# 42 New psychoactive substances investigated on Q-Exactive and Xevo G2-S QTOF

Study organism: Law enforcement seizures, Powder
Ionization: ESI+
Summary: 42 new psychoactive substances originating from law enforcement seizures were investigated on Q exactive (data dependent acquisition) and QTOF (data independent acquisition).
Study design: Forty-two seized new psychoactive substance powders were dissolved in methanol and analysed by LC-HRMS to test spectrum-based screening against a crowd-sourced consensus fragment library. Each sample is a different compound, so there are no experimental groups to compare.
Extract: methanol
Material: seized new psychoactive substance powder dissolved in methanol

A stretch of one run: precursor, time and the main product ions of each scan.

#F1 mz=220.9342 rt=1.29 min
{"peaks": [[61.9824, 5], [84.9612, 6], [87.0456, 100], [90.9772, 51], [92.1171, 5], [101.0610, 7], [149.0245, 13], [218.1636, 6]]}

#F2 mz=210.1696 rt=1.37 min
{"peaks": [[84.9603, 100], [88.9532, 10], [102.9707, 17], [125.9864, 11], [143.9968, 21]]}

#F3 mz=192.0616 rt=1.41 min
{"peaks": [[59.0500, 23], [86.9942, 8], [100.0249, 14], [105.0037, 7], [110.0090, 12], [118.0352, 5], [128.0194, 100], [129.0206, 16], [130.0169, 11], [146.0298, 23]]}

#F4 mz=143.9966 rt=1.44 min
{"peaks": [[62.9299, 17], [79.0185, 16], [81.0713, 4], [84.9603, 18], [88.0237, 13], [102.9707, 4], [103.9573, 6], [120.0239, 6], [121.9664, 100]]}

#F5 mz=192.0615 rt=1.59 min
{"peaks": [[59.0500, 21], [82.0144, 5], [86.9942, 7], [100.0248, 13], [105.0036, 5], [110.0090, 13], [128.0194, 100], [129.0220, 16], [130.0184, 12], [146.0298, 23]]}

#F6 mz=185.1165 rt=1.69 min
{"peaks": [[84.9604, 100], [102.9708, 19], [113.9640, 6], [120.9811, 5], [125.9864, 9], [143.9969, 18], [167.1071, 5]]}

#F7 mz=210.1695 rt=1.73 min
{"peaks": [[84.9603, 100], [85.9637, 4], [88.9532, 10], [102.9707, 18], [120.9811, 5], [125.9864, 13], [143.9969, 26]]}

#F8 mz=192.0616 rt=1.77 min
{"peaks": [[59.0500, 21], [82.0152, 5], [86.9943, 6], [100.0249, 14], [105.0049, 7], [110.0103, 11], [128.0195, 100], [129.0222, 15], [130.0168, 13], [146.0299, 21]]}

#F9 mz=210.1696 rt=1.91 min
{"peaks": [[59.0500, 5], [84.9603, 100], [85.9637, 4], [88.9532, 10], [102.9707, 18], [120.9825, 5], [125.9864, 13], [143.9968, 25], [162.0075, 4]]}

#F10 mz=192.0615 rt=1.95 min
{"peaks": [[59.0500, 23], [86.9942, 7], [100.0248, 15], [105.0036, 8], [110.0090, 13], [118.0354, 5], [128.0194, 100], [129.0204, 15], [130.0184, 12], [146.0298, 25]]}

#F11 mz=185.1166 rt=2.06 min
{"peaks": [[84.9603, 100], [102.9706, 20], [107.0858, 6], [113.9641, 6], [120.9809, 7], [125.9864, 9], [143.9968, 19], [167.1066, 5]]}

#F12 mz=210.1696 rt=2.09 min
{"peaks": [[59.0500, 5], [84.9604, 100], [88.9541, 7], [102.9707, 17], [120.9826, 5], [125.9864, 13], [143.9969, 24]]}

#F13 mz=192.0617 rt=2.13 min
{"peaks": [[59.0500, 22], [86.9943, 7], [100.0249, 14], [105.0036, 6], [110.0103, 13], [118.0365, 5], [128.0194, 100], [129.0221, 16], [130.0184, 12], [146.0298, 22]]}

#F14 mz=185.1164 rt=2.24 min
{"peaks": [[84.9604, 100], [102.9707, 21], [107.0860, 5], [113.9640, 7], [120.9811, 5], [121.1029, 4], [125.9865, 10], [143.9970, 20], [167.1069, 6]]}

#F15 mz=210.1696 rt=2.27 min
{"peaks": [[59.0501, 5], [84.9604, 100], [88.9533, 9], [102.9707, 17], [120.9813, 5], [125.9865, 14], [143.9969, 28]]}

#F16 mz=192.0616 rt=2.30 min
{"peaks": [[59.0500, 21], [82.0144, 5], [86.9942, 6], [100.0249, 14], [105.0048, 7], [110.0103, 12], [128.0193, 100], [129.0222, 17], [130.0184, 11], [146.0297, 20]]}

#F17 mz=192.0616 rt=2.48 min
{"peaks": [[59.0500, 20], [86.9943, 6], [100.0259, 17], [105.0049, 7], [110.0104, 14], [118.0352, 5], [128.0194, 100], [129.0223, 16], [130.0186, 12], [146.0298, 23]]}

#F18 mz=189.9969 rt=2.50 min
{"peaks": [[82.0145, 6], [86.9943, 6], [100.0249, 13], [110.0104, 14], [124.9613, 5], [128.0195, 100], [146.0298, 24], [149.0234, 16], [164.9834, 15], [166.9816, 20]]}

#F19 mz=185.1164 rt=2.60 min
{"peaks": [[84.9604, 100], [102.9708, 22], [107.0860, 5], [113.9642, 6], [120.9811, 5], [121.1019, 5], [125.9865, 8], [143.9970, 20], [167.1074, 6]]}

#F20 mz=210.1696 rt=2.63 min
{"peaks": [[84.9604, 100], [85.9638, 4], [88.9532, 9], [102.9707, 16], [120.9812, 5], [125.9864, 12], [143.9969, 25]]}

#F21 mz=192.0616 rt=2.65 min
{"peaks": [[59.0501, 21], [82.0153, 5], [86.9944, 8], [100.0249, 15], [105.0049, 7], [110.0105, 15], [128.0195, 100], [129.0224, 17], [130.0187, 11], [146.0300, 23]]}

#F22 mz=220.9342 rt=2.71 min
{"peaks": [[59.0504, 11], [87.0447, 100], [90.9782, 42]]}

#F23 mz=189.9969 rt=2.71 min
{"peaks": [[59.0500, 6], [82.0144, 5], [86.9943, 6], [100.0259, 14], [110.0103, 14], [128.0194, 100], [146.0298, 20], [149.0233, 12], [164.9832, 14], [166.9813, 18]]}

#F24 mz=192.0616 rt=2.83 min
{"peaks": [[59.0500, 19], [82.0145, 5], [86.9943, 6], [100.0248, 14], [105.0037, 6], [110.0104, 10], [128.0194, 100], [129.0223, 16], [130.0186, 12], [146.0318, 22]]}

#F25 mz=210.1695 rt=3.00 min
{"peaks": [[59.0500, 4], [84.9603, 100], [88.9532, 9], [102.9707, 19], [120.9810, 5], [125.9864, 13], [143.9969, 26], [162.0096, 4]]}

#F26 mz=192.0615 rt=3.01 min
{"peaks": [[59.0500, 18], [86.9943, 8], [100.0249, 15], [105.0038, 7], [110.0104, 13], [128.0195, 100], [129.0222, 16], [130.0186, 13], [146.0299, 22], [151.0356, 5]]}

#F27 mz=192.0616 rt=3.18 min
{"peaks": [[59.0500, 19], [82.0145, 5], [86.9943, 6], [100.0249, 14], [105.0038, 6], [110.0090, 11], [128.0194, 100], [129.0221, 16], [130.0168, 11], [146.0299, 21]]}

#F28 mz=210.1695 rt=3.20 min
{"peaks": [[84.9603, 100], [88.9532, 11], [102.9707, 20], [120.9810, 6], [125.9864, 14], [143.9968, 26]]}

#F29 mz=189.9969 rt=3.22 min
{"peaks": [[86.9943, 5], [100.0248, 12], [105.0038, 6], [110.0104, 13], [128.0194, 100], [146.0299, 21], [149.0234, 12], [164.9833, 11], [166.9814, 16], [170.1175, 7]]}

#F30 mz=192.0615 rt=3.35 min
{"peaks": [[59.0500, 20], [82.0145, 5], [86.9943, 6], [100.0249, 15], [105.0037, 7], [110.0103, 13], [128.0195, 100], [129.0222, 16], [130.0168, 12], [146.0299, 23]]}

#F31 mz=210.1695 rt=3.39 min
{"peaks": [[84.9603, 100], [88.9532, 10], [102.9706, 16], [120.9810, 4], [125.9864, 13], [143.9969, 25]]}

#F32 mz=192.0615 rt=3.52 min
{"peaks": [[59.0500, 19], [86.9942, 7], [100.0248, 15], [105.0049, 9], [110.0103, 14], [128.0194, 100], [129.0222, 17], [130.0185, 12], [146.0297, 21], [151.0358, 7]]}

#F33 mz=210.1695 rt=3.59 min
{"peaks": [[84.9603, 100], [85.9645, 4], [88.9532, 10], [102.9707, 18], [120.9824, 6], [125.9863, 13], [143.9969, 26]]}

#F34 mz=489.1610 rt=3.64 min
{"peaks": [[212.1081, 53], [259.0063, 20], [261.0230, 53], [263.0203, 15], [276.0459, 27], [292.0403, 24], [294.0567, 100], [295.0591, 13], [296.0543, 29], [489.1628, 13]]}

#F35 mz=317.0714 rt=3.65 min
{"peaks": [[212.1116, 66], [246.0029, 11], [259.0063, 23], [261.0233, 52], [263.0201, 20], [276.0460, 26], [292.0403, 21], [294.0568, 100], [295.0593, 14], [296.0540, 39]]}

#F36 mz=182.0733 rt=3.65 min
{"peaks": [[98.9857, 6], [113.9641, 22], [131.9760, 5], [139.0553, 13], [141.9609, 4], [167.0299, 5], [167.0503, 100], [168.0538, 11], [182.0739, 73]]}

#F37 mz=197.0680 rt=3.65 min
{"peaks": [[109.0452, 8], [139.0555, 12], [165.0711, 5], [167.0502, 5], [169.0660, 100], [170.0696, 11], [182.0739, 27]]}

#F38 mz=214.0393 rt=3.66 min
{"peaks": [[109.0453, 5], [139.0552, 5], [169.0660, 75], [170.0694, 8], [182.0739, 17], [197.0973, 100], [198.1007, 14]]}

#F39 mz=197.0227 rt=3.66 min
{"peaks": [[109.0453, 10], [139.0555, 15], [165.0715, 4], [167.0500, 6], [169.0660, 100], [170.0695, 11], [182.0739, 27]]}

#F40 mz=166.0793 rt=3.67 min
{"peaks": [[84.9604, 100], [102.9708, 13], [109.0452, 6], [125.9865, 4], [139.0556, 5]]}

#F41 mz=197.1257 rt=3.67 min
{"peaks": [[109.0452, 10], [139.0555, 20], [165.0713, 5], [167.0526, 8], [169.0660, 100], [170.0695, 10], [182.0739, 26]]}

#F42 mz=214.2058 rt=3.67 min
{"peaks": [[109.0452, 5], [139.0572, 5], [169.0660, 71], [170.0695, 8], [182.0739, 17], [197.0721, 4], [197.0973, 100], [198.1007, 13]]}

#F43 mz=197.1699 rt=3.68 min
{"peaks": [[109.0452, 10], [139.0553, 19], [165.0709, 5], [167.0500, 9], [169.0659, 100], [170.0693, 11], [182.0738, 27]]}

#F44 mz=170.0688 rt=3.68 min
{"peaks": [[89.0720, 5], [91.0558, 10], [109.0454, 29], [126.0491, 7], [139.0554, 100], [140.0605, 12], [141.0732, 11], [167.0631, 7], [170.0717, 9]]}

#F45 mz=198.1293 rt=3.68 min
{"peaks": [[109.0453, 10], [139.0556, 15], [165.0731, 4], [167.0525, 8], [169.0660, 100], [170.0694, 14], [182.0739, 29], [183.0789, 4]]}

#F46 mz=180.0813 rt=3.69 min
{"peaks": [[56.9661, 8], [139.0554, 12], [151.0576, 5], [167.0503, 100]]}

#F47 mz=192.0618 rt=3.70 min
{"peaks": [[59.0500, 17], [86.9943, 7], [100.0249, 14], [105.0039, 7], [110.0105, 12], [128.0195, 100], [129.0223, 15], [130.0186, 11], [146.0299, 23], [151.0355, 6]]}

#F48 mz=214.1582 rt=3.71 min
{"peaks": [[169.0661, 74], [170.0693, 8], [182.0741, 17], [197.0974, 100], [198.1009, 14]]}

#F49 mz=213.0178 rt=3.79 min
{"peaks": [[84.9603, 4], [88.9532, 5], [169.0660, 62], [182.0739, 14], [197.0973, 100], [198.1006, 5]]}

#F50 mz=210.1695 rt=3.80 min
{"peaks": [[84.9603, 100], [85.9637, 4], [88.9532, 9], [102.9707, 19], [120.9811, 5], [125.9864, 12], [143.9968, 25]]}

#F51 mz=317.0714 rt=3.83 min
{"peaks": [[212.1083, 73], [259.0067, 15], [261.0238, 54], [261.9978, 10], [263.0237, 21], [276.0498, 26], [278.0481, 10], [292.0446, 30], [294.0573, 100], [296.0547, 44]]}

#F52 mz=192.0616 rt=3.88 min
{"peaks": [[59.0500, 16], [82.0144, 6], [86.9942, 7], [100.0248, 15], [105.0037, 8], [110.0103, 11], [128.0194, 100], [129.0221, 17], [130.0184, 11], [146.0299, 23]]}

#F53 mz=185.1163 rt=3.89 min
{"peaks": [[84.9604, 100], [102.9708, 20], [107.0862, 6], [109.0652, 5], [113.9642, 9], [120.9812, 6], [125.9864, 11], [143.9970, 22], [149.0962, 7], [167.1069, 7]]}

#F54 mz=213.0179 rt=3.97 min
{"peaks": [[84.9603, 14], [88.0763, 7], [88.9533, 11], [143.9970, 4], [169.0660, 73], [182.0739, 16], [197.0974, 100], [198.1007, 6]]}

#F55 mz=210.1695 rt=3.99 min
{"peaks": [[84.9603, 100], [88.9532, 10], [102.9707, 17], [120.9811, 5], [125.9865, 13], [143.9969, 25]]}

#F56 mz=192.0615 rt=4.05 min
{"peaks": [[59.0500, 17], [86.9943, 7], [100.0248, 13], [105.0037, 8], [110.0091, 13], [118.0352, 6], [128.0194, 100], [129.0222, 17], [130.0185, 10], [146.0299, 21]]}

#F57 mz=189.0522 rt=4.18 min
{"peaks": [[62.9305, 4], [88.9541, 7], [122.9619, 21], [124.9601, 12], [149.0234, 44], [153.0931, 11], [164.9833, 100], [166.9816, 70], [187.0963, 7]]}

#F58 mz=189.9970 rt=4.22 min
{"peaks": [[86.9943, 6], [100.0249, 11], [105.0049, 5], [110.0091, 13], [128.0195, 100], [146.0299, 24], [149.0235, 9], [151.0355, 5], [164.9833, 12], [166.9816, 16]]}

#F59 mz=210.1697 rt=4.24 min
{"peaks": [[84.9603, 100], [88.9532, 10], [102.9707, 18], [120.9812, 5], [125.9864, 13], [143.9969, 24]]}

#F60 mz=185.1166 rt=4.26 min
{"peaks": [[84.9604, 100], [102.9708, 18], [107.0862, 7], [113.9640, 9], [120.9825, 7], [121.1014, 6], [125.9866, 11], [143.9969, 23], [149.0966, 6], [167.1069, 6]]}
